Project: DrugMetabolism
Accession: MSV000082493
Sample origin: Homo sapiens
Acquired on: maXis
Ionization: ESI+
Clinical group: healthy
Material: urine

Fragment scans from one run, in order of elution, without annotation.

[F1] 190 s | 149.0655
99.0010	37
105.0321	100
131.9930	35
132.0731	35

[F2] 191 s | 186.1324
84.9527	8
89.0363	8
93.0327	8
127.0894	22
144.0760	8
145.1028	13
145.9495	6
163.1131	100
163.9347	6
164.1130	13
177.9770	9
181.0018	7
181.1218	16
183.1275	8

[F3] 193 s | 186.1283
75.0210	5
79.0135	4
102.0336	4
107.0473	5
115.0535	6
125.0600	4
127.0903	30
144.9947	5
145.1001	24
150.9348	4
156.0467	6
163.1128	100
181.1283	6
186.1304	36

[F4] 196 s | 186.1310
84.9554	9
85.0407	5
111.0420	5
118.9410	6
127.0915	14
143.9947	6
144.9897	8
145.0966	5
146.9593	5
163.0813	8
163.1128	100
163.9365	5
181.1294	15
186.1281	32

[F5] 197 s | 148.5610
87.0406	42
105.0305	100
125.0175	62

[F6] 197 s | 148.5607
105.0302	100
108.9854	51
128.0572	51
131.9946	47

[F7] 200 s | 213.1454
124.0471	5
125.9937	8
158.0493	4
161.9939	6
163.9880	5
168.0418	6
181.9190	4
195.0392	5
200.0312	7
213.1456	100

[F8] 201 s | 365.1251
121.0192	15
163.0668	17
220.9996	17
243.1039	17
257.0904	17
269.1702	13
271.1265	35
272.1412	14
278.0963	20
286.1479	100
286.8846	22
315.9450	23
326.1252	18
358.9836	20

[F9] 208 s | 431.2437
145.0988	11
158.9957	9
185.1292	9
235.1698	13
255.2075	84
256.2115	20
273.2224	9
310.8987	9
353.1182	10
354.6698	14
407.0707	15
408.0324	11
415.9979	11
431.2479	100

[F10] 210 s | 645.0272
168.9790	31
248.9917	44
310.9505	31
337.1035	100
339.3818	31
395.1680	31
402.0070	31
402.9840	45
493.9583	31
524.9982	54
553.0862	41
554.7742	62
555.0904	36
619.9559	31

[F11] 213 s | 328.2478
190.9628	8
231.0840	6
251.3067	10
262.9419	12
269.0207	8
269.1819	14
270.1714	9
281.0070	7
281.9326	9
290.9539	7
312.8822	10
325.9114	9
326.1286	6
328.2512	100

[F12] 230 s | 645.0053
181.0823	54
202.0052	52
286.9568	44
337.1073	56
341.0029	59
372.8179	54
389.2236	52
407.0530	44
501.0393	48
536.9481	56
543.0515	48
605.0034	100
611.1096	48
645.0142	69

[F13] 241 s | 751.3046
113.9609	5
137.0007	5
253.1248	4
337.1051	6
338.1104	7
417.8934	6
437.1225	4
437.1936	100
438.1977	18
439.1975	16
461.0248	5
519.0649	6
634.8272	4
692.0278	5

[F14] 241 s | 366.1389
90.9740	27
99.9836	12
104.9942	12
210.9003	11
243.0969	11
245.1902	17
249.0756	22
298.9880	10
301.8196	11
311.2111	14
343.0336	21
364.2722	13
366.1366	100

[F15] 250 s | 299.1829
165.9962	6
172.9550	6
200.9033	5
213.9875	8
225.0018	8
253.1850	9
279.2280	6
283.1603	7
296.9691	6
299.1829	100

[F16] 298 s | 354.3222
121.0652	8
131.0863	8
146.1081	7
233.0800	7
244.0789	9
295.2260	8
295.2978	11
313.2943	12
314.3141	12
331.2527	9
331.3034	100
332.3036	11
349.3300	9
354.3185	34

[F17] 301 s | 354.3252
95.0120	5
113.0295	10
113.0720	7
129.0752	11
254.1030	6
275.2383	6
295.3069	8
313.2924	22
314.2968	7
331.2424	6
331.3040	100
332.3118	20
333.3022	14
339.0393	6

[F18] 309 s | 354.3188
76.9973	8
83.0830	10
95.0131	8
135.1193	8
139.0929	10
147.0822	8
295.2732	11
296.2844	8
310.6942	9
313.2874	12
331.3024	71
332.3272	8
338.3415	40
354.3190	100

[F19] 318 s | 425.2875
82.9411	5
128.1032	5
176.9816	7
177.0520	5
264.9918	4
279.8242	7
306.0054	5
363.7748	7
366.1397	5
367.1179	4
375.8088	8
379.2807	6
423.2446	8
425.2866	100

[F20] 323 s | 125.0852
107.0575	38
108.0584	27
115.9633	100
116.9676	45

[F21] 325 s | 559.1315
177.1208	2
208.9108	2
223.0650	3
225.0591	2
299.0800	2
301.0987	2
307.1198	2
356.0687	2
358.0768	2
371.1036	4
373.1009	4
430.8053	2
447.1300	2
559.1325	100

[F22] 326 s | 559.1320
135.0865	1
223.0629	5
225.0388	2
225.0658	1
227.0229	2
227.0543	2
283.0478	2
286.0172	1
299.0637	1
300.0641	3
357.0645	5
372.1069	2
373.0984	7
559.1329	100

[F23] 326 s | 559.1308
223.0585	5
224.0594	3
299.0567	2
301.0556	2
319.1730	2
345.7835	3
355.0644	2
357.0675	7
372.1207	2
373.1086	5
432.0807	2
482.3706	2
535.0254	3
559.1323	100

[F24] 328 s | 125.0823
102.9451	8
106.0237	7
115.9596	9
125.0803	100

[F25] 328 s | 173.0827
151.9372	100
153.9478	42

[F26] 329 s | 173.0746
131.9195	9
132.0108	11
148.9416	9
151.9389	6
154.9281	12
173.0759	100

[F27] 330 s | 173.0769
93.9537	7
114.0885	6
115.0706	11
133.9232	8
169.9467	5
173.0770	100

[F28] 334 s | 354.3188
80.9436	9
107.0613	10
113.0263	10
131.0906	10
147.0816	12
159.1125	12
304.2690	13
313.2874	42
314.2925	9
331.3047	100
332.3016	38
350.3049	13
350.3281	12
354.3162	29

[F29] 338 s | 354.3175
75.0209	8
77.0017	10
97.1003	6
117.0689	15
131.0903	8
149.0986	9
234.0844	6
295.2820	6
313.2904	36
331.3037	100
332.3025	25
335.2856	6
336.0619	6
354.3178	74

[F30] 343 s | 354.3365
76.9984	19
111.0384	9
111.1136	12
131.0870	18
245.2233	10
295.2809	22
303.2806	20
313.2940	40
314.3035	11
315.2942	15
331.3042	100
332.3090	30
333.3052	27
349.3158	23

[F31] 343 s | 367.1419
175.1075	4
228.0687	5
255.0119	3
294.1369	4
305.9130	3
365.1371	100
365.2427	5
367.1379	11

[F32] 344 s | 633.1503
223.0636	7
225.0488	3
257.1007	3
301.0688	3
337.1064	7
355.0705	13
356.0832	5
357.0644	4
358.0682	4
371.0996	4
372.1033	7
373.1079	5
447.1162	3
633.1515	100

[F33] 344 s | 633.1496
223.0631	3
224.0619	2
225.0594	3
300.0587	2
355.0747	5
357.0702	5
358.0714	2
371.1018	3
372.1016	5
373.1005	8
374.0958	3
446.1277	2
447.1197	2
633.1504	100

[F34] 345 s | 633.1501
167.9695	2
268.9972	2
302.0615	3
337.1142	2
355.0711	3
356.0685	5
357.0676	11
358.0647	2
372.1029	8
373.0990	10
431.0826	2
447.1171	3
579.1249	2
633.1490	100

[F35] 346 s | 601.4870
97.0949	7
190.9033	8
194.9424	7
210.9850	8
214.0059	13
229.0089	12
229.9935	7
247.0081	16
268.0866	8
331.9598	7
349.2053	8
449.2858	8
577.0281	7
601.4854	100

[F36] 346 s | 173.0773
133.9250	11
140.9754	16
148.9549	6
150.9354	7
151.9432	5
173.0768	100

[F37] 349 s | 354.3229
77.0004	16
95.0112	22
99.0574	13
117.0675	15
121.0658	10
131.0918	13
135.0817	11
147.0818	20
295.2871	15
313.2968	27
314.2864	11
331.3000	100
332.3069	11
349.3143	10

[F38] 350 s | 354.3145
113.0756	7
117.0680	13
131.0900	7
139.0779	9
145.1023	7
145.1198	6
149.0985	6
313.2920	42
331.3031	100
332.2385	6
332.3039	21
333.3079	8
345.7943	6
350.3278	7

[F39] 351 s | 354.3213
77.0024	11
95.0140	7
113.0752	7
117.0687	8
125.1323	7
131.0874	8
295.2827	7
296.2843	7
313.2946	35
314.2919	14
331.3038	100
332.3080	19
349.3010	7
354.3184	42

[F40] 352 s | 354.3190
76.9997	6
131.0796	5
147.0707	6
295.2902	4
313.2919	25
314.2966	7
330.8762	4
331.3032	100
332.3041	19
349.3048	4
350.3199	5
351.8340	7
352.2518	5
354.3178	65

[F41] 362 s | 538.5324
281.2938	30
282.2789	100
283.2828	17
299.3042	52
300.3110	14
489.8067	8
538.5403	28

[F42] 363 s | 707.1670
223.0632	7
299.0589	6
301.0592	6
337.1021	5
355.0727	7
356.0695	4
365.1376	4
371.1034	8
372.1060	12
373.1006	13
430.0922	5
431.0925	8
446.1252	5
707.1686	100

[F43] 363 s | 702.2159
223.0652	40
285.0104	30
297.0826	40
299.0631	27
355.0686	65
356.0710	29
359.0274	24
371.1024	100
372.1075	26
373.1069	21
429.0933	52
445.1238	48
446.1212	19
447.1157	18

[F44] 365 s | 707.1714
223.0485	5
224.0663	6
225.0435	5
226.0515	5
357.0737	9
365.1338	22
366.1399	10
371.0997	13
372.0990	8
373.1046	9
374.1058	6
447.1222	8
448.1159	5
707.1701	100

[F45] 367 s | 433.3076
165.9922	42
179.0014	49
181.0009	27
191.9044	33
194.9946	54
198.0033	29
210.9900	100
229.0049	64
264.8414	27
281.1018	36
283.0927	35
380.2692	31
389.7832	28
431.2550	28

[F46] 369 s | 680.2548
117.0867	6
201.0679	5
263.8313	8
337.1005	38
338.1093	14
339.1054	6
353.1790	5
365.1365	100
366.1366	15
367.1429	8
411.0677	8
513.0538	5
551.3274	5
657.9198	6

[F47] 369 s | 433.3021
163.0768	6
179.0038	14
179.9944	6
213.0025	12
214.9861	9
228.9993	7
267.1283	8
281.1071	8
282.1110	7
389.2825	9
389.7781	10
390.2927	6
399.0354	6
433.2959	100

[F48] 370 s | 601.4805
179.0059	13
197.0076	8
198.9928	8
210.9989	6
213.0085	13
214.9811	10
214.9986	10
229.0115	6
231.0175	7
267.0916	12
281.1072	10
299.0976	7
469.7247	8
601.4859	100

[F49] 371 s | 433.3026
121.0756	10
194.9973	11
197.0115	15
229.0041	15
262.8890	8
265.0719	13
269.0964	7
281.0878	11
301.1010	12
312.3012	7
351.1662	9
378.1911	8
431.2674	7
433.2971	100

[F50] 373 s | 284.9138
122.0594	16
122.1026	12
220.8685	15
221.8683	21
228.8903	12
233.9001	96
238.8806	27
240.8753	12
243.8882	17
251.9106	26
261.8929	100
262.8998	21
279.9092	31
281.8988	17

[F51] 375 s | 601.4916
117.9557	6
178.9984	9
182.9957	7
197.0120	18
213.0068	11
214.9687	7
220.2709	6
229.0029	14
231.0179	6
290.1818	6
329.0768	8
435.2960	5
437.2983	5
601.4872	100

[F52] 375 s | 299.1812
109.0588	7
211.0944	5
221.1373	6
234.8982	5
235.8929	9
239.1653	11
253.1718	10
259.1160	6
282.2902	7
297.1557	7
297.2684	4
299.1813	100

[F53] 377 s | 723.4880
282.2538	7
383.1329	9
439.2049	11
440.2029	10
495.2614	31
551.3302	28
552.3313	9
607.3925	38
608.3976	12
663.4535	100
664.4536	54
665.4592	15
685.4303	35
686.4238	11

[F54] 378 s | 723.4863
439.2064	10
495.2633	14
496.2705	16
551.3306	29
552.3259	9
607.3942	51
608.3907	18
608.4286	9
663.4530	100
664.4586	48
665.4555	11
685.3486	4
685.4333	40
686.4358	12

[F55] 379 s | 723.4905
439.2091	5
495.2693	14
496.2821	4
551.3314	21
552.3310	7
607.3901	32
608.3925	8
663.4556	100
664.4581	43
665.4620	12
685.4385	27
686.4415	11

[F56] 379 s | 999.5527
115.9569	4
217.0263	3
337.1034	100
337.1967	4
338.1079	14
339.1100	5
371.0991	6
430.0828	5
446.1227	3
495.2266	4
572.8732	3
685.4359	21
686.4500	11
933.9137	4

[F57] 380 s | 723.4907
383.1414	5
439.2067	10
495.2661	21
551.3283	26
552.3352	7
607.3919	30
608.3970	14
663.4528	100
664.4553	44
665.4639	10
666.4620	3
685.4326	28
686.4394	7

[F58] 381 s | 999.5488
337.1053	100
338.1078	21
338.1514	4
338.1911	3
446.1308	4
685.4381	12
686.4374	8

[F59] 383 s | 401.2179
352.6777	100
353.1773	62
353.6799	53
354.1769	30
360.1914	29
368.0037	28
378.0041	68
378.2350	16
379.0004	36
379.9952	13
387.0081	28
390.2095	14
390.7301	23
399.3079	23

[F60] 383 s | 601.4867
182.9914	5
196.0236	4
197.0130	6
228.9932	5
239.0878	5
269.1029	5
281.0964	5
283.0798	6
292.0590	5
398.0933	6
550.5181	5
559.0053	6
568.4598	6
601.4858	100

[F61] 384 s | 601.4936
87.0395	4
180.9858	7
197.0046	14
198.9889	8
210.9932	5
213.0045	20
214.9864	5
228.9949	8
267.0964	9
268.0861	8
277.2193	5
290.8440	4
333.1824	5
601.4864	100

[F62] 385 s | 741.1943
239.0953	34
281.0505	15
299.0613	100
300.0630	14
301.0640	14
355.0731	34
359.0287	35
415.0340	20
416.0358	19
429.0889	50
433.2980	52
503.1060	60
504.1045	42
505.1064	14

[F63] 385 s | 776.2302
223.0628	28
225.0414	25
239.0966	18
299.0602	44
355.0686	65
359.0319	22
371.0998	100
372.0983	28
373.1021	20
429.0890	32
445.1116	37
446.1209	21
447.1306	22
503.1114	35

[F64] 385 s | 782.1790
223.0648	33
285.0224	16
299.0609	12
300.0579	13
355.0688	31
356.0721	23
359.0287	12
371.1052	12
373.1021	29
374.0995	14
446.1176	19
447.1144	13
663.4559	23
782.1846	100

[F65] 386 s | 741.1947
225.0410	21
239.0947	31
299.0621	100
300.0588	24
301.0627	19
355.0711	32
359.0305	40
415.0359	25
429.0889	49
430.0900	28
431.0903	19
433.3033	30
503.1063	63
504.1092	40

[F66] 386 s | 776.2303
223.0598	18
285.0127	19
297.0811	32
298.0797	12
299.0629	34
355.0705	49
356.0768	14
371.0998	100
372.1033	32
373.0960	11
429.0900	27
445.1200	45
446.1207	23
447.1202	12

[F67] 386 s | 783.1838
172.0645	4
337.1037	5
355.0800	5
357.0601	5
358.0741	5
372.0989	5
373.0895	6
432.0876	5
445.1168	4
663.4394	7
664.4548	6
781.1855	100
781.2611	4
783.1855	56

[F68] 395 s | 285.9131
116.9680	10
150.9552	10
215.8898	12
233.9008	20
234.8998	12
238.8765	14
243.8811	17
244.8857	10
245.8877	10
251.9082	10
261.8946	100
263.8932	14
279.9052	30
281.8935	15

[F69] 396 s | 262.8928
148.9544	4
233.9024	3
243.8968	7
261.1297	100
262.8891	4

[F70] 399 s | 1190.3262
239.0974	28
295.0979	20
355.0736	100
356.0681	32
357.0639	22
371.1053	78
372.1106	40
429.0887	71
430.0927	21
445.1219	41
446.1182	23
503.1090	28
1111.2727	29
1111.3336	21

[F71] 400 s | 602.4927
135.0389	9
164.9860	9
179.0030	15
196.9675	13
197.0081	19
198.9852	10
215.0078	11
215.9854	9
229.0054	19
268.1031	11
281.1078	18
513.0135	8
564.5424	10
602.4897	100

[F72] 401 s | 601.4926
179.0074	5
180.9811	12
194.9944	19
197.0147	11
213.0065	10
214.0062	5
214.9843	7
228.9974	9
229.0399	5
267.0890	11
281.1028	14
297.1208	6
449.2964	7
601.4884	100

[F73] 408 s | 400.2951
115.9598	17
150.0664	11
327.9801	9
336.9903	13
337.9909	10
357.9956	28
367.9986	83
369.0013	30
377.0037	17
378.0019	100
379.0015	14
387.0043	33
388.0187	12
398.2169	12

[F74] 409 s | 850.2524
223.0614	37
281.0524	29
297.0886	19
299.0615	44
355.0707	61
356.0710	26
357.0688	44
359.0240	22
371.0982	100
372.1024	29
373.1017	30
429.0862	23
445.1221	82
446.1173	36

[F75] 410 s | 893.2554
223.0638	23
299.0618	42
355.0709	100
356.0705	41
357.0701	18
359.0327	20
371.0999	75
372.1038	32
373.0876	26
415.0355	18
429.0918	37
445.1205	46
446.1271	17
447.1176	21

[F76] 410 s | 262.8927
233.9021	5
234.8992	3
261.1304	100

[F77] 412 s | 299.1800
137.1294	6
181.1247	8
187.0984	5
203.0816	5
216.0998	9
237.8805	6
239.1432	7
253.1806	19
256.0451	11
282.1366	6
297.2148	7
299.1843	100

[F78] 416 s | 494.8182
248.8028	11
285.0206	9
336.8027	16
379.8015	14
381.7966	18
382.8032	15
408.7893	9
415.8034	13
426.7966	35
453.7771	13
471.7936	12
472.8050	9
487.7981	11
489.8019	100

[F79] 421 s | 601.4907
180.9808	8
194.9808	5
198.0062	6
199.0120	5
210.9943	8
213.0089	6
229.0014	9
231.0014	5
236.8918	5
257.8318	5
267.0891	9
309.9565	5
437.7843	5
601.4886	100

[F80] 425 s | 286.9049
212.8785	15
233.9001	19
234.9051	21
235.8947	52
238.8781	16
245.8800	22
251.9110	20
253.9191	18
261.8910	23
262.8941	18
263.8937	100
264.8895	20
279.9102	19
281.9008	30

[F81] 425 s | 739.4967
117.0892	10
117.9553	7
198.9553	12
245.0615	7
307.2119	9
351.1848	8
352.1851	10
433.2980	100
434.2981	37
435.3005	11
436.3080	9
577.3962	13
578.3939	7
681.4561	7

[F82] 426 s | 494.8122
285.8187	15
316.8018	12
318.7892	43
334.8052	11
336.8012	43
354.8138	19
363.7895	12
381.7972	59
424.7990	15
426.7997	27
444.8153	20
471.7956	35
489.8073	100
490.8034	13

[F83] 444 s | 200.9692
140.9497	9
143.9187	6
153.9530	20
154.9613	6
159.9438	13
159.9982	9
161.9680	6
165.0927	10
169.9432	12
177.9587	31
179.9819	11
182.9630	20
197.1953	7
200.9685	100

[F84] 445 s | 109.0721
87.9972	6
96.9918	7
98.5104	7
99.5087	12
109.0718	100

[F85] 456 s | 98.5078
77.9966	9
78.9978	5
85.9997	5
86.9988	100
90.9440	7
95.9465	4
96.0060	51
